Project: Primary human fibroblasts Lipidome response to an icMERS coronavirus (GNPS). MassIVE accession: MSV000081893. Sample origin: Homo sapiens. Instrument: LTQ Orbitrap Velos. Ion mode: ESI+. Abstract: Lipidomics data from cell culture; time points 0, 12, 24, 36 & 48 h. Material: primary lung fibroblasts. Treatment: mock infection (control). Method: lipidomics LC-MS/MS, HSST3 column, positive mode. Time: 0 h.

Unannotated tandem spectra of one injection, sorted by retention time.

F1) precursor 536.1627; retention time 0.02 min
         mz rel_int (%)
   147.0652           4
   149.0444          53
   167.0549          13
   221.0836          10
   223.0627          10
   225.0422           4
   239.0940           6
   281.0503          66
   299.0608         100
   326.9646           6
   341.0166           9
   344.9754          20
   355.0679           3
   359.0273          16
   415.0352          46
   417.8553           2
   476.8694           2
   503.1058           3

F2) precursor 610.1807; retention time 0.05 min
         mz rel_int (%)
   149.0444          15
   167.0549           4
   221.0837          26
   225.0423           3
   239.0941          14
   266.9981           4
   268.9773           1
   281.0502          14
   285.0087          28
   299.0607          21
   326.9644           2
   344.9750           4
   355.0689         100
   373.0778           2
   400.9835          11
   415.0349          10
   418.9943           7
   489.0539           2

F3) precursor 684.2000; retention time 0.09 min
         mz rel_int (%)
   149.0444          22
   167.0548           5
   221.0837          35
   223.0633           5
   225.0422          27
   239.0940          22
   281.0503          12
   285.0086          12
   295.1029           7
   299.0605          19
   341.0166          56
   355.0688          83
   359.0273         100
   400.9843          11
   418.9944           7
   429.0875          80
   475.0031           6
   489.0558           5

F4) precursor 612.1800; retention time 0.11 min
         mz rel_int (%)
   149.0444          75
   167.0550          19
   221.0837          64
   222.0838          19
   223.0798          24
   239.0941          37
   281.0504          26
   283.0468          22
   285.0085         100
   286.0087          38
   287.0054          77
   299.0608          45
   301.0582          35
   355.0686          55
   356.0691          28
   357.0663          89
   402.9810          34
   420.9924          21

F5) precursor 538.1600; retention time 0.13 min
         mz rel_int (%)
   149.0443          77
   151.0410          24
   167.0546          18
   281.0501          53
   282.0504          25
   283.0475          63
   299.0606          77
   300.0614          36
   301.0580          91
   304.9029          31
   322.9136          47
   346.9726          26
   360.8380          19
   361.0241          19
   417.0333          75
   419.8508          95
   453.8563          16
   478.8640         100

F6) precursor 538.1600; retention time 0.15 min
         mz rel_int (%)
   281.0318          11
   282.1112           5
   283.0620          13
   299.0502           1
   301.1470           1
   477.7689           1
   478.9790           3
   505.1259          41
   520.4082          11
   521.2050         100
   522.1924           2

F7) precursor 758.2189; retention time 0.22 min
         mz rel_int (%)
   147.0656           5
   149.0444          65
   167.0551          15
   221.0834          38
   225.0424          33
   239.0942          20
   281.0502          63
   285.0088          13
   295.1066           4
   299.0607         100
   326.9654           5
   341.0164          36
   344.9755          15
   355.0686          47
   359.0273          71
   415.0346          50
   429.0872          17
   475.0022           4

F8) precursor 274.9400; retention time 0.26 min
         mz rel_int (%)
   145.0982           4
   147.0320           6
   177.2163           4
   185.1067           5
   191.1528           5
   193.9286           4
   196.0901           8
   213.2634           5
   215.1984           7
   217.1593           5
   217.8421           5
   229.2260          13
   231.1122          11
   239.0996          17
   240.1025          16
   247.1718           6
   257.1167         100
   258.0987          62

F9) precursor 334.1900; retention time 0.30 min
         mz rel_int (%)
    97.0477          26
    99.1241          13
   109.0064          16
   111.0790          22
   113.0976          31
   123.0902          19
   130.9077          16
   155.0357          12
   157.0821          16
   167.1222          13
   169.1482          24
   171.0560          31
   271.1673          21
   288.1048          12
   289.2169          23
   299.1710          24
   316.1742          49
   317.1895         100

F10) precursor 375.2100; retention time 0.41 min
         mz rel_int (%)
   155.1340          12
   231.0681           7
   263.0482          13
   275.2581           8
   280.7489           7
   312.1277          12
   313.1457           8
   315.1177          21
   315.8444           7
   329.2861          18
   330.2572          10
   331.0296          11
   334.7443           8
   339.2084          11
   340.2581          26
   357.1455         100
   358.1924          53
   359.1087           8

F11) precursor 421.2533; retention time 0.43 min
         mz rel_int (%)
   155.0938          19
   191.0619           6
   215.9968           6
   259.0306           6
   267.1934           7
   279.2065           6
   330.8651           6
   337.0867           5
   344.9302           6
   358.3969           8
   360.9793           8
   363.2567          17
   375.0143          10
   376.3088          11
   379.7828          11
   385.3023          21
   403.2343         100
   404.3259          23

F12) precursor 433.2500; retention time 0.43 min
         mz rel_int (%)
    98.9840         100
   107.0270           1
   148.1299           2
   201.2127           1
   208.9527          20
   210.9496          28
   212.9468           2
   297.9980           2
   303.9133           2
   320.9170           3
   322.9167           2
   330.7918           1
   363.0188           2

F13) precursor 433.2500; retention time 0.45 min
         mz rel_int (%)
   191.1750           8
   209.0527           8
   210.9450          13
   275.1271          16
   285.0633           5
   289.1903           6
   319.0167          18
   320.3344           5
   321.0164         100
   321.8273           6
   322.9253          73
   344.2064           7
   345.2630          22
   372.9491           5
   389.0904           9
   398.2785          10
   415.2299          52
   416.3166          41

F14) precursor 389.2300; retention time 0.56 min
         mz rel_int (%)
   141.1294           7
   163.1301          10
   191.1513           7
   213.1372           8
   248.9268          10
   259.1670           7
   306.0670          12
   313.1505          10
   314.9615           7
   329.1333          21
   331.1894          15
   353.3143          10
   354.2514          12
   361.1119           8
   371.2123          84
   372.2461         100
   373.1064           7
   381.3530          12

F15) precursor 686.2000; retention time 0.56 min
         mz rel_int (%)
   149.0445          86
   167.0552          22
   221.0842          55
   223.0777          20
   225.0425          63
   239.0938          28
   281.0499          23
   285.0081          42
   287.0052          23
   299.0602          29
   341.0162          48
   342.0184          25
   343.0154          54
   355.0699          24
   357.0653          26
   359.0275          94
   360.0278          54
   361.0253         100

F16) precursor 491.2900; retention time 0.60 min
         mz rel_int (%)
   223.2679           8
   245.1421           9
   361.3432          10
   362.2165           8
   377.6612          15
   382.3464          12
   403.4695          26
   404.3398          10
   415.3735          12
   416.2693          14
   428.2457          38
   429.1441          19
   446.2372          11
   448.8815           8
   455.3311          14
   456.3716          20
   473.3698         100
   474.5711          24

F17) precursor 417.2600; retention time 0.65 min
         mz rel_int (%)
   197.1226           8
   274.9060          10
   289.1863          12
   329.2170           7
   336.7995          12
   341.2007           9
   343.1340           7
   353.1624           9
   355.2285           7
   357.0769          25
   358.1555          13
   359.1729           7
   361.2465           8
   371.3293          15
   381.4350           7
   382.2654          17
   399.1220         100
   400.1718          46

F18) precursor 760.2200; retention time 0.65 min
         mz rel_int (%)
   149.0443          76
   221.0838          42
   225.0430          24
   239.0926          24
   281.0499          64
   283.0484          36
   299.0608         100
   300.0613          31
   301.0580          48
   341.0157          26
   355.0699          41
   357.0669          35
   359.0273          52
   360.0285          25
   361.0249          40
   415.0370          35
   417.0348          43
   431.0846          27

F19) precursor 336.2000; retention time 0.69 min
         mz rel_int (%)
    97.1269           9
    99.0762          12
   101.1200          13
   113.1483           8
   141.1532          11
   182.0911           8
   243.1465          11
   251.2176           9
   261.1098          19
   278.1342          19
   280.1590          19
   291.1730          19
   295.0478          20
   300.3024          10
   301.2497          30
   308.2160          12
   318.1932          96
   319.3059         100

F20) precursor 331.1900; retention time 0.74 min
         mz rel_int (%)
   115.0189           7
   177.1293          31
   205.1576           8
   217.1045           7
   232.1065           9
   235.1564           7
   243.2372           7
   253.0951         100
   255.0997          56
   258.9436          11
   268.2096          17
   268.8991           9
   271.1734          25
   289.8958          10
   295.2079          16
   299.3567           8
   313.2206          92
   314.2214          26

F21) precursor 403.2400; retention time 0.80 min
         mz rel_int (%)
   197.0906          12
   255.0785          13
   271.2079           8
   315.1295          11
   329.2493          28
   341.1555          18
   343.2832          18
   346.0549          13
   347.3659           9
   348.2143           9
   358.3829          10
   359.1449          10
   367.2320           8
   368.2587           7
   375.2327           9
   376.9764           8
   385.1759         100
   386.2561          59

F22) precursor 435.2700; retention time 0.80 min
         mz rel_int (%)
    98.9840         100
   107.1414           4
   109.1000           4
   145.1467           4
   174.8764           4
   208.9521           6
   210.9494          29
   212.9461           7
   265.9187           4

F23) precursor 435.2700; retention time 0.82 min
         mz rel_int (%)
    99.0849          18
   210.9495          12
   211.8748          13
   226.1949           8
   251.1764           8
   303.1552          11
   320.9246          48
   322.8959         100
   323.9900          15
   325.0411          45
   373.2576          11
   375.0638          24
   375.9821          10
   377.2921          25
   390.7296          14
   400.3784           9
   417.2804          97
   418.1494          32

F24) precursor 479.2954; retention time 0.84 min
         mz rel_int (%)
   123.0797          11
   323.2211           9
   365.3429           7
   391.1897          13
   403.1783           8
   405.4524          12
   416.4741          11
   419.0256          29
   419.9795           8
   421.1883          20
   422.0239           7
   434.9885          14
   438.9160          11
   443.3594          18
   451.1103           6
   461.3201         100
   462.3683          18
   473.4151           8

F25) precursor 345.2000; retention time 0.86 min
         mz rel_int (%)
   151.0305           5
   157.1210           8
   169.0447           6
   181.1775           5
   197.1261           8
   233.1723           6
   271.2178          17
   283.1248           5
   285.1231          12
   286.3439           6
   299.2393           9
   303.9392           6
   309.1763           6
   310.1217          23
   317.9165           6
   327.2269         100
   328.1900          36
   328.9928           7

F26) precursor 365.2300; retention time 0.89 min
         mz rel_int (%)
   119.1105           5
   173.1008           5
   177.1867           6
   179.2197           5
   193.1295           5
   247.2287           5
   248.2835           6
   249.1889          12
   267.1394           6
   291.2182          10
   303.1786           5
   305.1339          18
   305.8641           5
   307.2109          16
   329.2692          28
   330.2820           5
   347.2511         100
   348.1865          23

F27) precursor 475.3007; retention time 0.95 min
         mz rel_int (%)
   194.9856          14
   269.2235          16
   271.0463          12
   311.2491          11
   357.2847          12
   381.2157          12
   412.4229          14
   414.0800           9
   415.0207          17
   417.3389          19
   419.2755          13
   431.4605           8
   439.2221          12
   440.2617          27
   443.1873          14
   457.2248         100
   458.1700          38
   459.0612          13

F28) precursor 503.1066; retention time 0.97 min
         mz rel_int (%)
   221.1296          18
   281.0470         100
   298.9643          14
   340.9995          23
   371.1705           8
   385.1733           6
   405.2211           7
   415.0729          40
   443.1118          10
   446.4409           7
   458.5229          13
   459.1763          15
   467.3625          11
   468.2365          19
   484.7473          12
   485.5813          34
   486.2548          15
   492.2968          12

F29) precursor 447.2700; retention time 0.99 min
         mz rel_int (%)
    99.1380           3
   141.1883          11
   223.1058           3
   225.1826           3
   289.1346          13
   307.1081           7
   349.2620           4
   384.2747           3
   387.1286           7
   389.0724           4
   401.4212           5
   402.2244           3
   403.0642           4
   405.8444           3
   429.1135          34
   430.2168          18
   431.1755         100
   431.9004           5

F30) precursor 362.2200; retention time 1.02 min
         mz rel_int (%)
    98.9991          10
   113.1249           5
   139.0670           4
   151.1382           5
   157.1212           8
   169.0552           6
   232.0958          12
   245.2617           5
   255.0914           6
   275.2192           5
   299.0619          18
   302.1774          12
   304.0315           5
   317.2683           9
   319.1076           5
   327.2975          30
   344.2665          48
   345.2377         100

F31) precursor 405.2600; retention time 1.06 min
         mz rel_int (%)
   113.0926           6
   203.1553           8
   211.1443           7
   216.9846           8
   261.1934           6
   267.3258           6
   275.2244          20
   309.0463          10
   327.3127          10
   345.1161          11
   348.0392           6
   349.1342           8
   359.3083          12
   363.2793           6
   363.9154          19
   369.0184          15
   387.1558         100
   388.2505          77

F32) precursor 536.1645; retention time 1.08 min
         mz rel_int (%)
   147.0652           4
   149.0444          53
   167.0550          14
   221.0838          11
   223.0629          11
   225.0423           4
   239.0942           7
   281.0503          66
   283.0297           1
   297.0823           2
   299.0609         100
   326.9651           5
   341.0167           9
   344.9754          21
   355.0688           3
   359.0273          16
   415.0352          48
   503.1068           3

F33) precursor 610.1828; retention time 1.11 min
         mz rel_int (%)
   149.0444          16
   167.0549           4
   221.0836          26
   225.0424           3
   239.0941          15
   266.9979           4
   281.0501          13
   285.0087          26
   299.0607          20
   326.9650           1
   339.0371           1
   344.9757           5
   355.0688         100
   373.0790           1
   400.9834          10
   415.0351          10
   418.9936           7
   489.0541           2

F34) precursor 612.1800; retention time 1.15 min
         mz rel_int (%)
   149.0445          22
   221.0839          28
   222.0840           8
   223.0802          13
   239.0941          17
   281.0502          11
   283.0474          10
   285.0089          24
   286.0089          11
   287.0060          18
   299.0609          16
   301.0580          14
   355.0692          61
   356.0694          35
   357.0666         100
   402.9819          14
   417.0326          12
   420.9931           8

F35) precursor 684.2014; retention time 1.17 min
         mz rel_int (%)
   149.0444          47
   167.0548          12
   207.0320           4
   221.0834          42
   223.0624           7
   225.0421          41
   239.0941          23
   266.9976           6
   281.0504          13
   285.0085          41
   299.0606          22
   324.9855           8
   341.0164          55
   355.0686          34
   359.0271         100
   400.9835          14
   418.9939           8
   429.0873           8

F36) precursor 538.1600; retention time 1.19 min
         mz rel_int (%)
   149.0444          84
   150.0434          11
   151.0411          23
   167.0549          23
   221.0838          14
   223.0642          14
   281.0500          56
   282.0510          21
   283.0473          65
   299.0606          84
   300.0616          36
   301.0578         100
   344.9746          10
   346.9729          30
   361.0247          24
   415.0353          10
   416.0340          12
   417.0330          85

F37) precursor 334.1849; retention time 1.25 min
         mz rel_int (%)
    97.1352          58
    99.0962          12
   101.0715          61
   111.1041          18
   113.0839          43
   115.1533          36
   125.0278          14
   149.0882          29
   167.1557          15
   169.1484          22
   171.1886          65
   204.2570          19
   256.2938          12
   257.1393          31
   289.2288          15
   292.7123          13
   316.1228          36
   317.0830         100

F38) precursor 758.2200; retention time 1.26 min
         mz rel_int (%)
   149.0444          44
   167.0549           9
   221.0837          32
   225.0423          25
   239.0943          21
   281.0502          66
   285.0084           6
   295.1027           5
   299.0607         100
   341.0167          36
   344.9761           9
   355.0690          49
   359.0274          60
   400.9846           3
   415.0353          58
   429.0878          30
   475.0008           8
   503.1060          10

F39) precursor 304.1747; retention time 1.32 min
         mz rel_int (%)
    71.0793           4
    99.0655          12
   109.0625           4
   128.8448           3
   159.1158           4
   188.9195           5
   211.1861           3
   217.1042           4
   225.1409           5
   227.1085           8
   240.2253           3
   241.2272          13
   259.1219          10
   259.9375           4
   262.9608          11
   269.2086          15
   286.2965          10
   287.1069         100

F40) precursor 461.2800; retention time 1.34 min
         mz rel_int (%)
   255.0599          32
   269.1299          14
   299.0768          14
   355.1187          17
   363.2202          28
   371.0531          15
   373.0916          16
   387.1860          18
   388.1176          21
   401.0757          26
   401.9046          17
   405.2505          27
   408.2082          16
   418.0461          12
   425.1623          22
   426.2697          19
   443.1433          84
   444.1312         100

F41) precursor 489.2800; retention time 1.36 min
         mz rel_int (%)
   209.1827          17
   281.1877          18
   323.2100          16
   327.3855          65
   328.3010         100
   343.1413          18
   351.1587          15
   401.0681          59
   426.4773          21
   429.0504          61
   431.1602          19
   444.0902          30
   445.0056          22
   453.0692          17
   454.2867          47
   470.9663          84
   471.8577          45
   480.8544          25

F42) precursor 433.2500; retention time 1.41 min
         mz rel_int (%)
    98.9840         100
   126.8994           2
   208.9524          17
   210.9495          20
   212.9472           2
   254.3135           2
   285.1356           2
   363.0216           2
   383.2270           2

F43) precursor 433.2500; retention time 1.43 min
         mz rel_int (%)
   209.0461          15
   210.8993          14
   289.3204           7
   293.3247           4
   319.0512           9
   320.9772         100
   321.8767           8
   322.9589          62
   323.8485           6
   344.9872           5
   349.1471           6
   370.1582           4
   373.1660           9
   387.2663           7
   389.0097           6
   398.1674           8
   415.2091          23
   416.2406          20

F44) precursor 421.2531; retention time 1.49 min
         mz rel_int (%)
   109.0971           6
   128.1436           7
   155.0096          13
   267.1959           8
   281.1027           9
   291.2108           8
   293.2663          14
   315.3486           8
   357.2301          14
   359.2201          16
   360.9123          20
   362.4427          12
   367.7510          10
   375.3184           9
   386.2002           8
   403.2541         100
   404.2627          18
   412.1725           9

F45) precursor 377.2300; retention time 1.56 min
         mz rel_int (%)
   137.0543          10
   247.2229          12
   249.0661          10
   265.0377          24
   275.0490          15
   314.0093          10
   314.9736          14
   316.9319          27
   317.8445          16
   319.0855          22
   331.2305          31
   332.3190          20
   335.7593          14
   341.2370          22
   342.2622          10
   349.1465          14
   359.1189         100
   360.0755          55

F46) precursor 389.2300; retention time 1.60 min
         mz rel_int (%)
   167.0816          10
   227.0433          10
   229.2198           8
   233.0353           9
   251.1066           8
   293.1556           7
   326.2170           9
   329.0110          11
   330.1794           8
   331.0232          11
   343.2907          10
   344.3636          10
   345.0587          11
   353.0390          13
   354.1046          15
   371.3090          96
   372.1971         100
   374.4385           8

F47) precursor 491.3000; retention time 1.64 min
         mz rel_int (%)
   136.8761          17
   167.1631          12
   341.1467          13
   359.2790          11
   370.1508          22
   403.2872          39
   415.3837          25
   417.2936          19
   419.4999          14
   428.4679          20
   429.2241          13
   431.0960          21
   432.0149          20
   433.0953          31
   445.3264          15
   446.5399          13
   473.2470         100
   474.3427          45

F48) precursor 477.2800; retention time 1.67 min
         mz rel_int (%)
   211.1181           8
   251.2360           8
   281.0995           9
   309.1631          11
   347.2637          11
   357.3121          12
   361.1778           8
   388.8416           8
   401.2518          16
   416.9503          22
   418.2266           8
   419.4298          16
   434.4172           8
   435.8452          16
   441.4299          13
   442.2727          14
   459.3425         100
   460.3555          87

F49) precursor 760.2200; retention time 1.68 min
         mz rel_int (%)
   149.0443          73
   221.0840          47
   225.0419          27
   239.0939          35
   281.0507          74
   283.0475          39
   299.0609         100
   300.0614          40
   301.0582          44
   341.0164          31
   355.0691          40
   357.0671          29
   359.0272          56
   360.0271          39
   361.0265          45
   415.0352          41
   417.0333          61
   431.0859          43

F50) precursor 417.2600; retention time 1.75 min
         mz rel_int (%)
   123.0701           6
   179.1378          11
   225.0333           9
   298.9526           6
   300.2589           6
   327.3309           7
   344.2772           7
   356.9411          28
   358.0482          10
   359.1869           6
   361.1900           8
   372.2722          10
   381.4137          16
   382.1612           9
   390.1809           8
   399.1211         100
   400.1718          53
   401.2305           7

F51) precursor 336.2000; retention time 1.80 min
         mz rel_int (%)
    95.0818           7
   123.1287          15
   131.0928           7
   138.0921           5
   139.1030          17
   149.0543          14
   155.0645           7
   173.0634          13
   181.2085           9
   201.1382          12
   259.0496           6
   273.1425          25
   278.1408          10
   292.3517           9
   301.0304          58
   304.9630           7
   318.2191         100
   319.2265          77

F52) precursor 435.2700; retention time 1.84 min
         mz rel_int (%)
    98.9840         100
   112.8956           3
   135.9255           4
   154.1644           3
   172.1923           4
   202.9676           4
   208.9522           5
   210.9490          21
   237.1483           4
   248.9708           4
   396.2696           3
   433.3534           4

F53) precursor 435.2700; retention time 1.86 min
         mz rel_int (%)
   170.0548           6
   209.1504           9
   249.0382           6
   321.0375          35
   322.8663          88
   323.9900           7
   325.0332          28
   347.2069           5
   354.2304          19
   361.1523           6
   365.3588           9
   369.4384           7
   375.2281          20
   381.9740           7
   388.1995           7
   399.3640           8
   417.2743         100
   418.0120          19

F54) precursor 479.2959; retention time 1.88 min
         mz rel_int (%)
   233.2030          10
   259.2361           9
   305.1828          20
   333.2974          13
   390.2888          14
   400.1865          12
   403.1767          18
   417.2953          12
   418.1621          15
   419.2054          45
   419.9945          15
   421.2994          23
   434.7058          32
   443.3441          21
   447.4917          15
   451.7186           9
   461.2692         100
   462.2785          52

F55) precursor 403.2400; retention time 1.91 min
         mz rel_int (%)
   169.1879           8
   193.1428          12
   197.0594          11
   211.1051           8
   228.1452           9
   299.1156          27
   322.9370           9
   329.2456          19
   341.1097          14
   343.2864          14
   345.2394           8
   345.9652          12
   357.4004          16
   358.3854           9
   368.2901          13
   385.1404         100
   386.1656          56
   386.8165          13

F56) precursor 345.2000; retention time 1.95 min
         mz rel_int (%)
   123.1197           8
   137.1153           7
   183.1492           7
   211.0713           7
   241.2019           7
   263.1888          12
   267.3329           8
   271.1424          19
   285.0641          10
   287.3347          18
   299.3441          13
   300.2734           9
   301.9396           7
   304.0122          11
   309.0172          12
   317.3715           7
   327.1457         100
   328.2913          52

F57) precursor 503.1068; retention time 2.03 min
         mz rel_int (%)
   221.1799          13
   279.0382           5
   281.0862         100
   341.1913          20
   415.1047          50
   423.1696          11
   426.5235           6
   427.2766           5
   439.2732           7
   443.1223          11
   450.2216           5
   458.2901           8
   459.0163           7
   467.2076          10
   468.3167          11
   485.1938          54
   486.2599          30
   495.0394           5

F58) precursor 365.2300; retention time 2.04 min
         mz rel_int (%)
   106.8843          92
   123.0068          67
   123.0804         100
   136.1613          64
   181.0838          90
   194.9876          80
   257.8250          75
   280.9066          77
   317.1443          74
   349.9630          67

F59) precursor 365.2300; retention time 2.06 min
         mz rel_int (%)
   169.1371           7
   219.0425           6
   247.2219           8
   263.2335           5
   266.7477           4
   273.3084           5
   279.0072           4
   303.3314           7
   305.0990          16
   307.0599          16
   308.0654           4
   311.2935          13
   320.2570           8
   323.3163           6
   329.1747          22
   330.3881          20
   347.2079         100
   348.2046          26

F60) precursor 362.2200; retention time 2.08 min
         mz rel_int (%)
   113.0771           7
   150.1978           6
   157.1281           8
   213.0934           4
   225.1994           4
   232.2473           7
   281.2732           6
   285.2509          10
   287.0029           7
   299.1292          23
   302.3032           9
   304.2043           8
   319.3558           4
   326.1235           5
   327.3217          23
   344.2714          44
   345.2465         100
   346.0209           5

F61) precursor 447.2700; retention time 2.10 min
         mz rel_int (%)
   149.0014           6
   289.2200          22
   307.2242          12
   343.0824           3
   349.3173           3
   381.0969           3
   385.2138           6
   387.0256           7
   388.9258           5
   393.3187           5
   402.8752           6
   405.7217           3
   410.8465           3
   412.2982           4
   429.2283          37
   430.2531          35
   431.1292         100
   431.8543           6

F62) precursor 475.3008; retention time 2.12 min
         mz rel_int (%)
   329.1466          13
   346.1972          11
   347.1773          10
   371.1615          18
   381.2960          15
   382.9431          10
   399.2387          12
   401.4245          12
   412.7727          18
   414.9375          34
   417.0694          33
   419.3864          17
   433.3545          10
   439.3146          11
   440.3187          12
   457.2387         100
   458.3067          74
   465.7975          12

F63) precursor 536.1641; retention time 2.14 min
         mz rel_int (%)
   147.0652           4
   149.0445          55
   167.0550          13
   221.0838          11
   223.0630          10
   225.0424           3
   239.0944           7
   281.0504          69
   283.0293           1
   297.0818           2
   299.0609         100
   326.9650           6
   341.0168           9
   344.9755          21
   355.0694           3
   359.0277          16
   415.0354          50
   503.1071           3

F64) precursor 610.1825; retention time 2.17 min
         mz rel_int (%)
   147.0650           1
   149.0445          16
   167.0550           4
   221.0838          25
   225.0422           3
   239.0943          14
   266.9980           4
   281.0503          13
   285.0088          26
   299.0609          20
   344.9758           5
   355.0691         100
   359.0287           2
   373.0792           2
   400.9835          11
   415.0354          10
   418.9942           7
   489.0542           2

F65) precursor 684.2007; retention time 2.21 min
         mz rel_int (%)
   149.0444          28
   167.0548           8
   221.0837          34
   223.0630           6
   225.0421          30
   239.0941          17
   281.0502          13
   285.0086          19
   295.1024           3
   299.0606          17
   324.9858           3
   341.0168          56
   355.0688          61
   359.0274         100
   400.9832          12
   418.9933           6
   429.0874          33
   475.0022           6

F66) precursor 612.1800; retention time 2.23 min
         mz rel_int (%)
   149.0444          70
   221.0835          66
   223.0801          30
   239.0938          35
   266.9981          18
   281.0500          26
   283.0471          20
   285.0085          90
   286.0091          33
   287.0058          67
   299.0605          46
   300.0608          19
   301.0580          33
   355.0685          67
   356.0686          37
   357.0663         100
   402.9812          30
   420.9918          18

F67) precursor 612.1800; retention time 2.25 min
         mz rel_int (%)
   221.0667           4
   222.1089           2
   223.1216           3
   266.9982           2
   281.0929           4
   282.1161           2
   283.0963           2
   355.0856          57
   356.0897          39
   357.0772         100
   371.1400           2
   372.2465           2
   373.1215           6
   491.1928           3
   579.1960          11
   594.5752           7
   595.2459           7
   599.4756           2

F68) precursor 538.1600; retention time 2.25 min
         mz rel_int (%)
   149.0445          90
   150.0433          12
   151.0412          22
   167.0549          21
   223.0640          13
   281.0504          64
   282.0510          24
   283.0474          63
   299.0608          88
   300.0614          40
   301.0581         100
   343.0146          14
   344.9750          11
   346.9731          27
   361.0249          22
   415.0341          12
   416.0354          13
   417.0334          87

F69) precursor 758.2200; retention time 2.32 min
         mz rel_int (%)
   147.0654           4
   149.0444          49
   167.0547           9
   221.0836          34
   225.0422          22
   239.0944          20
   281.0502          64
   285.0079           6
   295.1017           6
   299.0608         100
   341.0164          37
   344.9778           8
   355.0687          53
   359.0273          59
   415.0353          59
   429.0874          33
   475.0015           7
   503.1058          14

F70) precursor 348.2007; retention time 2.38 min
         mz rel_int (%)
    97.1069           9
   109.1230           9
   113.0958           8
   136.0918           8
   157.1467           7
   169.0864          10
   173.0802           7
   207.1461           7
   230.1331           7
   257.2625          15
   271.2621          16
   285.0784          13
   302.2473          10
   303.1850          11
   306.9897          11
   313.2424          55
   330.0903         100
   331.1573          88

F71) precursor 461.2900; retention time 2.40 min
         mz rel_int (%)
   255.2292          16
   265.1539          10
   297.7965           9
   329.3101          10
   345.2248          14
   359.3024          10
   363.1967          20
   373.1881          31
   400.9356          38
   403.2175          14
   411.4536           9
   415.2974          21
   425.0979          12
   426.2434          10
   443.2256         100
   444.2339          94
   445.0200          11
   452.9352          12

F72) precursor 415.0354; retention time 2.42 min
         mz rel_int (%)
   209.2156           8
   233.1541           6
   256.2592          10
   285.2463           6
   317.0350          20
   323.1988           6
   327.0847          12
   335.2361           9
   341.2517           7
   351.3172          14
   355.0447          12
   357.3107          11
   379.3488          16
   383.2390          15
   385.6620           7
   391.7752           7
   397.2441         100
   398.2741          43

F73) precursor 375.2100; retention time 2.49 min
         mz rel_int (%)
   124.0994           7
   219.0479           5
   228.0973           5
   263.1170           6
   277.0411           5
   293.1843           5
   301.2674           5
   304.2942           4
   312.1427           6
   317.2010          11
   329.1937           8
   331.1763          17
   339.3045          12
   340.2299           5
   347.1464           9
   357.2007         100
   358.1583          38
   359.1307           5

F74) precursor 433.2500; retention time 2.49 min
         mz rel_int (%)
    92.9440           2
    98.9841         100
   106.8763           1
   166.9737           2
   208.9525          20
   210.9498          33
   212.9462           2
   227.9224           2
   320.9180           4
   322.9165           4
